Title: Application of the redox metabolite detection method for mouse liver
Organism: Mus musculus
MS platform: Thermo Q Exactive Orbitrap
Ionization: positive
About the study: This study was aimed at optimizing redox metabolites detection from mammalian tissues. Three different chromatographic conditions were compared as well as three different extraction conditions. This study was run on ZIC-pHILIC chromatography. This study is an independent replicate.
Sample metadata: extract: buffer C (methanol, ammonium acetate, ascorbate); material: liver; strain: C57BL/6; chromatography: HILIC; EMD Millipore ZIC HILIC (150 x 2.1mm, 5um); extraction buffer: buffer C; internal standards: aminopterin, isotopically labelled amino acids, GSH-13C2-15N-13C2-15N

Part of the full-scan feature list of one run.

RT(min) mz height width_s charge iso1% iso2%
0.17 194.175 3.6e4 21 - - -
0.19 357.282 3.6e4 17 - - -
0.22 155.154 5.3e4 56 - - -
0.22 337.143 3.4e4 47 - - -
0.22 793.709 2.8e4 11 - - -
0.22 241.155 2.5e4 24 - - -
0.24 934.872 3.9e4 6 - - -
0.24 540.447 3.0e4 11 - - -
0.27 233.174 4.0e4 95 - - -
0.29 444.309 4.7e4 92 - - -
0.29 752.514 3.2e4 51 - - -
0.29 185.092 3.2e4 32 - - -
0.29 115.075 3.0e4 50 - - -
0.29 142.086 2.8e4 11 - - -
0.32 186.185 4.2e4 17 - - -
0.32 644.509 4.0e4 18 - - -
0.32 186.149 3.3e4 17 - - -
0.32 839.786 3.3e4 17 - - -
0.32 891.819 3.2e4 12 - - -
0.32 266.915 3.2e4 33 - - -
0.32 422.337 2.7e4 23 - - -
0.37 178.036 4.0e4 93 - - -
0.37 135.080 3.6e4 27 - - -
0.37 860.768 3.5e4 27 - - -
0.37 236.113 3.5e4 12 - - -
0.37 226.098 3.0e4 84 - - -
0.39 208.191 4.0e4 93 - - -
0.39 96.044 2.9e4 38 - - -
0.39 612.182 2.5e4 15 - - -
0.42 574.494 4.3e4 21 - - -
0.42 220.182 4.2e4 86 - - -
0.42 477.325 4.1e4 23 - - -
0.42 188.130 3.9e4 23 - - -
0.42 758.220 3.7e4 35 - - -
0.42 198.113 3.1e4 15 - - -
0.42 411.179 2.9e4 17 - - -
0.44 138.055 3.8e4 12 - - -
0.44 136.076 2.8e4 12 - - -
0.44 220.199 2.8e4 12 - - -
0.44 600.467 2.7e4 14 - - -
0.44 153.102 2.5e4 9 - - -
0.47 934.873 3.6e4 11 - - -
0.47 535.265 3.5e4 21 - - -
0.47 225.196 3.1e4 23 - - -
0.47 122.060 3.1e4 24 - - -
0.47 108.044 3.0e4 15 - - -
0.52 189.149 4.0e4 27 - - -
0.52 164.067 3.0e4 8 - - -
0.54 872.768 4.2e4 62 - - -
0.54 480.234 3.4e4 81 - - -
0.54 181.122 2.7e4 23 - - -
0.54 125.096 2.5e4 15 - - -
0.57 847.756 3.5e4 23 - - -
0.57 81.045 3.0e4 9 - - -
0.59 139.075 2.9e4 41 - - -
0.62 91.054 2.7e4 8 - - -
0.64 251.047 4.0e4 90 - - -
0.64 769.709 3.7e4 44 - - -
0.64 143.107 3.4e4 21 - - -
0.64 173.154 3.2e4 80 - - -
0.64 252.217 3.1e4 8 - - -
0.67 588.447 4.8e4 68 - - -
0.67 713.647 2.8e4 26 - - -
0.69 654.566 4.3e4 99 - - -
0.69 346.310 3.7e4 47 - - -
0.69 362.369 3.1e4 21 - - -
0.69 208.118 2.9e4 21 - - -
0.69 360.311 2.8e4 24 - - -
0.69 382.316 2.6e4 8 - - -
0.72 138.091 3.6e4 90 - - -
0.72 118.068 3.1e4 24 - - -
0.72 357.282 2.9e4 21 - - -
0.74 450.369 3.3e4 41 - - -
0.74 317.149 3.2e4 30 - - -
0.74 249.206 2.9e4 18 - - -
0.77 934.873 3.4e4 57 - - -
0.77 154.086 2.6e4 42 - - -
0.79 159.100 3.2e4 21 - - -
0.79 287.221 2.8e4 63 - - -
0.79 217.107 2.6e4 26 - - -
0.82 74.080 1.1e5 68 - - -
0.82 522.281 3.3e4 65 - - -
0.82 358.980 2.8e4 18 - - -
0.82 432.388 2.6e4 26 - - -
0.84 927.817 2.7e4 21 - - -
0.87 244.191 3.9e4 71 - - -
0.87 252.159 3.1e4 18 - - -
0.87 473.343 2.5e4 18 - - -
0.87 626.534 2.5e4 17 - - -
0.87 658.509 2.4e4 20 - - -
0.89 510.436 2.5e4 14 - - -
0.94 364.136 3.2e4 32 - - -
0.94 187.181 3.1e4 11 - - -
0.94 118.065 2.9e4 11 - - -
0.94 384.310 2.7e4 9 - - -
0.94 612.182 2.7e4 26 - - -
0.94 417.377 2.5e4 17 - - -
0.97 279.180 3.3e4 27 - - -
0.97 225.196 2.8e4 15 - - -
0.97 445.332 2.8e4 11 - - -
0.99 211.169 3.1e4 74 - - -
0.99 220.178 2.9e4 17 - - -
1.02 229.235 3.9e4 81 - - -
1.02 275.258 3.1e4 57 - - -
1.02 186.149 3.0e4 42 - - -
1.02 220.199 2.8e4 14 - - -
1.02 183.102 2.6e4 26 - - -
1.02 205.137 2.6e4 27 - - -
1.04 296.243 2.7e4 12 - - -
1.07 892.829 3.8e4 71 - - -
1.07 235.180 2.9e4 23 - - -
1.07 126.091 2.8e4 24 - - -
1.07 197.154 2.5e4 23 - - -
1.12 273.253 4.0e4 68 - - -
1.12 492.454 3.1e4 14 - - -
1.12 185.092 3.1e4 27 - - -
1.15 107.967 3.3e4 83 - - -
1.15 164.067 2.9e4 56 - - -
1.20 144.175 6.8e4 41 - - -
1.20 289.273 3.8e4 59 - - -
1.20 898.782 3.6e4 17 - - -
1.20 194.175 3.4e4 65 - - -
1.20 439.382 3.4e4 35 - - -
1.20 172.141 3.3e4 48 - - -
1.20 266.915 3.2e4 23 - - -
1.20 927.817 3.0e4 33 - - -
1.20 535.265 2.5e4 53 - - -
1.20 313.366 2.5e4 11 - - -
1.22 195.088 3.5e4 75 - - -
1.22 177.055 3.5e4 63 - - -
1.22 317.149 3.1e4 38 - - -
1.22 769.709 3.1e4 27 - - -
1.22 236.113 2.9e4 29 - - -
1.22 392.168 2.9e4 38 - - -
1.22 767.694 2.6e4 29 - - -
1.22 483.409 2.4e4 14 - - -
1.25 339.264 9.9e4 99 - - -
1.25 847.756 3.4e4 42 - - -
1.27 249.206 2.7e4 14 - - -
1.27 319.284 2.6e4 50 - - -
1.30 155.118 3.1e4 32 - - -
1.30 362.210 2.7e4 18 - - -
1.30 122.060 2.7e4 33 - - -
1.32 616.478 5.2e4 101 - - -
1.35 205.137 3.2e4 23 - - -
1.35 445.333 2.5e4 17 - - -
1.37 411.179 4.6e4 29 - - -
1.37 121.040 3.3e4 81 - - -
1.37 417.040 3.1e4 71 - - -
1.37 284.206 3.1e4 18 - - -
1.37 278.269 2.4e4 38 - - -
1.40 865.803 5.5e4 96 - - -
1.40 117.102 4.2e4 93 - - -
1.40 449.294 4.0e4 90 - - -
1.40 143.107 3.1e4 36 - - -
1.40 472.363 2.9e4 35 - - -
1.40 256.175 2.5e4 27 - - -
1.42 74.104 3.8e4 23 - - -
1.42 200.165 3.6e4 89 - - -
1.42 404.236 3.6e4 11 - - -
1.42 139.075 3.0e4 12 - - -
1.42 91.054 2.7e4 15 - - -
1.42 428.337 2.4e4 17 - - -
1.45 422.338 3.7e4 63 - - -
1.45 235.180 2.9e4 14 - - -
1.45 758.220 2.8e4 39 - - -
1.45 84.044 2.4e4 24 - - -
1.47 225.196 3.5e4 24 - - -
1.47 332.999 3.1e4 33 - - -
1.47 250.892 2.8e4 20 - - -
1.50 337.296 4.4e4 72 - - -
1.50 149.060 3.3e4 50 - - -
1.50 478.388 3.3e4 20 - - -
1.50 417.377 3.2e4 24 - - -
1.50 376.060 2.8e4 11 - - -
1.50 201.087 2.8e4 23 - - -
1.50 168.946 2.8e4 56 - - -
1.50 127.075 2.5e4 29 - - -
1.52 161.092 2.4e4 26 - - -
1.57 168.123 4.0e4 69 - - -
1.57 305.171 3.4e4 71 - - -
1.57 186.149 2.7e4 21 - - -
1.60 291.253 3.9e4 69 - - -
1.60 522.281 2.6e4 14 - - -
1.60 191.128 2.4e4 12 - - -
1.62 407.269 2.2e5 95 - - -
1.62 102.055 3.1e4 38 - - -
1.62 280.162 3.1e4 29 - - -
1.62 872.767 2.9e4 15 - - -
1.62 450.369 2.9e4 33 - - -
1.62 188.130 2.8e4 57 - - -
1.65 285.200 4.3e4 89 - - -
1.65 811.756 3.9e4 89 - - -
1.65 364.136 3.3e4 32 - - -
1.65 128.071 3.1e4 14 - - -
1.65 346.310 3.0e4 18 - - -
1.65 736.542 2.9e4 9 - - -
1.65 197.154 2.7e4 20 - - -
1.70 657.585 4.3e4 83 - - -
1.72 821.530 1.2e5 6 - - -
1.72 629.550 9.4e4 7 - - -
1.75 902.574 2.6e5 6 - - -
1.75 625.518 2.6e5 6 - - -
1.75 860.538 1.9e5 9 - - -
1.75 601.519 1.9e5 13 - - -
1.75 834.527 1.6e5 6 - - -
1.75 311.258 1.6e5 4 - - -
1.75 603.535 1.4e5 6 - - -
1.75 749.531 1.3e5 6 - - -
1.75 867.516 1.1e5 6 - - -
1.77 610.539 3.0e5 15 1 41 -
1.77 634.540 2.4e5 7 - - -
1.77 885.365 2.4e5 6 - - -
1.77 636.555 2.3e5 12 - - -
1.77 658.539 2.2e5 7 - - -
1.77 859.531 2.1e5 6 - - -
1.77 903.397 1.9e5 6 - - -
1.77 92.732 1.7e5 9 - - -
1.77 835.533 1.7e5 7 - - -
1.80 89.953 2.0e5 12 - - -
1.80 576.465 1.8e5 6 - - -
1.80 852.554 1.7e5 9 - - -
1.80 84.946 1.6e5 12 - - -
1.80 84.945 1.3e5 16 - - -
1.80 82.279 7.5e4 15 - - -
1.82 860.612 2.5e5 19 1 64 -
1.82 858.598 2.4e5 13 1 50 -
1.82 408.368 2.3e5 10 - - -
1.82 788.519 2.3e5 10 - - -
1.82 92.733 2.3e5 12 - - -
1.82 714.506 2.3e5 13 1 69 -
1.82 879.570 2.1e5 4 - - -
1.82 802.537 1.7e5 10 - - -
1.82 92.620 1.6e5 16 - - -
1.82 724.528 1.6e5 6 - - -
1.82 85.058 1.1e5 13 - - -
1.82 468.389 1.1e5 6 - - -
1.85 86.728 3.2e5 15 - - -
1.85 92.509 3.0e5 16 - - -
1.85 87.398 2.9e5 12 - - -
1.85 86.726 2.8e5 15 - - -
1.85 537.166 2.8e5 15 1 54 -
1.85 84.619 2.7e5 6 - - -
1.85 89.954 2.7e5 9 - - -
1.85 92.507 2.6e5 15 - - -
1.85 818.604 2.2e5 18 - - -
1.85 90.178 2.0e5 28 - - -
1.85 92.285 1.5e5 10 - - -
1.85 92.844 1.5e5 15 - - -
1.85 704.522 1.4e5 16 - - -
1.85 92.843 1.4e5 15 - - -
1.85 84.731 1.3e5 16 - - -
1.85 364.342 1.2e5 10 - - -
1.87 792.588 3.1e5 15 1 50 -
1.87 87.174 3.1e5 25 - - -
1.87 746.604 2.7e5 31 - - -
1.87 87.285 2.5e5 18 - - -
1.87 81.394 2.5e5 18 - - -
1.87 87.511 2.3e5 22 - - -
1.87 81.393 2.2e5 24 - - -
1.87 610.183 2.1e5 25 1 64 -
1.87 87.509 2.1e5 30 - - -
1.87 822.562 2.1e5 9 - - -
1.87 189.641 1.9e5 16 - - -
1.87 790.618 1.9e5 22 - - -
1.87 90.176 1.6e5 25 - - -
1.87 728.521 1.6e5 13 - - -
1.87 92.619 1.5e5 15 - - -
1.87 826.593 1.5e5 12 - - -
1.87 89.393 1.5e5 15 - - -
1.87 758.013 1.4e5 10 - - -
1.87 81.506 1.4e5 19 - - -
1.87 84.732 1.3e5 19 - - -
1.87 201.641 1.1e5 15 - - -
1.87 195.641 1.1e5 15 - - -
1.90 90.065 2.9e5 36 - - -
1.90 766.573 1.7e5 15 - - -
1.90 336.325 1.3e5 6 - - -
1.90 89.506 1.3e5 16 - - -
1.90 81.504 1.3e5 18 - - -
1.90 89.394 1.2e5 18 - - -
1.90 92.283 1.2e5 13 - - -
1.90 424.363 1.1e5 24 - - -
1.90 81.617 1.0e5 21 - - -
1.90 815.632 9.8e4 16 - - -
1.92 774.595 2.9e5 30 1 50 -
1.92 758.660 2.8e5 12 - - -
1.95 650.438 2.1e5 10 - - -
1.95 796.617 1.1e5 12 - - -
1.97 84.619 3.1e5 21 - - -
1.97 701.558 2.4e5 21 - - -
1.97 526.313 2.2e5 10 - - -
1.97 304.299 1.4e5 18 - - -
1.97 78.173 1.2e5 13 - - -
1.97 81.618 1.1e5 16 - - -
2.00 452.373 3.2e5 15 - - -
2.00 87.398 2.9e5 27 - - -
2.00 339.253 2.9e5 9 - - -
2.00 345.274 2.9e5 10 - - -
2.00 546.283 2.4e5 10 - - -
2.00 759.629 2.4e5 19 - - -
2.00 570.282 2.4e5 13 - - -
2.00 758.625 2.3e5 19 - - -
2.00 317.211 2.0e5 10 - - -
2.00 304.175 1.9e5 19 - - -
2.00 684.201 1.6e5 24 - - -
2.00 407.268 1.2e5 9 - - -
2.00 78.174 1.1e5 18 - - -
2.00 355.247 9.1e4 6 - - -
2.00 752.519 8.2e4 6 - - -
2.02 482.420 2.6e5 19 - - -
2.02 603.292 2.3e5 6 - - -
2.02 731.605 2.2e5 33 - - -
2.02 527.380 2.1e5 16 - - -
2.02 418.315 1.8e5 12 - - -
2.02 464.373 1.3e5 15 - - -
2.02 332.207 1.2e5 10 - - -
2.02 144.065 1.0e5 7 - - -
2.05 456.405 3.2e5 13 - - -
2.05 269.226 2.4e5 33 - - -
2.07 548.371 2.6e5 15 - - -
2.07 785.648 2.1e5 31 - - -
2.07 306.206 2.1e5 12 - - -
2.07 814.686 1.8e5 43 - - -
2.07 185.077 1.6e5 13 - - -
2.07 508.376 1.6e5 10 - - -
2.07 117.091 1.1e5 6 - - -
2.10 236.083 3.1e5 7 - - -
2.10 254.075 2.4e5 9 - - -
2.10 369.351 2.1e5 13 - - -
2.10 508.339 2.1e5 9 - - -
2.10 496.272 1.6e5 21 - - -
2.10 192.138 1.1e5 16 - - -
2.10 380.336 1.0e5 15 - - -
2.10 175.148 7.4e4 10 - - -
2.12 452.277 3.0e5 13 - - -
2.12 113.060 2.5e5 7 - - -
2.12 613.350 1.9e5 6 - - -
2.12 448.342 1.5e5 12 - - -
2.12 124.084 1.4e5 9 - - -
2.12 190.107 1.3e5 13 - - -
2.15 482.360 3.0e5 13 - - -
2.15 517.330 2.9e5 9 - - -
2.15 787.664 2.6e5 54 - - -
2.15 230.211 1.9e5 7 - - -
2.15 432.279 1.6e5 21 - - -
2.15 470.384 1.5e5 13 - - -
2.17 478.329 2.8e5 9 - - -
2.17 214.180 2.4e5 28 - - -
2.17 211.180 1.6e5 69 - - -
2.17 74.097 1.5e5 18 - - -
2.17 91.769 1.1e5 19 - - -
2.19 239.090 2.9e5 12 - - -
2.19 152.026 2.7e5 12 - - -
2.19 468.308 2.7e5 12 - - -
2.19 372.310 2.6e5 19 - - -
2.19 239.998 1.8e5 7 - - -
2.19 129.070 1.8e5 16 - - -
2.19 370.295 1.3e5 13 - - -
2.22 444.368 2.0e5 21 - - -
2.22 83.060 1.8e5 28 - - -
2.22 534.295 1.2e5 19 - - -
2.22 193.159 8.9e4 15 - - -
2.24 128.062 2.8e5 10 - - -
2.24 151.031 2.6e5 30 - - -
2.24 165.028 2.5e5 13 - - -
2.24 442.352 2.5e5 15 - - -
2.24 191.043 2.2e5 12 - - -
2.24 537.166 1.8e5 18 - - -
2.24 489.398 1.7e5 73 - - -
2.24 137.015 1.2e5 13 - - -
2.27 165.047 2.9e5 13 - - -
2.27 138.994 1.9e5 10 - - -
2.27 120.081 1.7e5 9 - - -
2.27 153.028 1.1e5 10 - - -
2.27 199.170 1.1e5 15 - - -
2.29 307.201 2.8e5 7 - - -
2.29 180.102 2.5e5 9 - - -
2.29 538.281 2.1e5 9 - - -
2.29 141.010 2.0e5 16 - - -
2.29 755.540 1.9e5 9 - - -
2.29 289.248 1.6e5 7 - - -
2.29 482.405 1.2e5 25 - - -
2.32 561.356 3.1e5 12 - - -
2.32 237.196 3.1e5 99 - - -
2.32 87.063 2.4e5 15 - - -
2.32 116.062 2.0e5 19 - - -
2.32 251.094 1.9e5 10 - - -
2.32 240.232 1.9e5 6 - - -
2.32 136.105 1.5e5 28 - - -
2.32 403.232 1.4e5 12 - - -
2.34 164.074 1.6e5 6 - - -
2.34 344.227 1.1e5 6 - - -
2.34 113.107 1.0e5 42 - - -
2.34 81.394 8.5e4 7 - - -
2.37 267.116 2.9e5 13 - - -
2.37 282.279 1.7e5 22 - - -
2.37 117.091 1.5e5 40 - - -
2.37 790.618 1.4e5 12 - - -
2.37 152.128 1.2e5 19 - - -
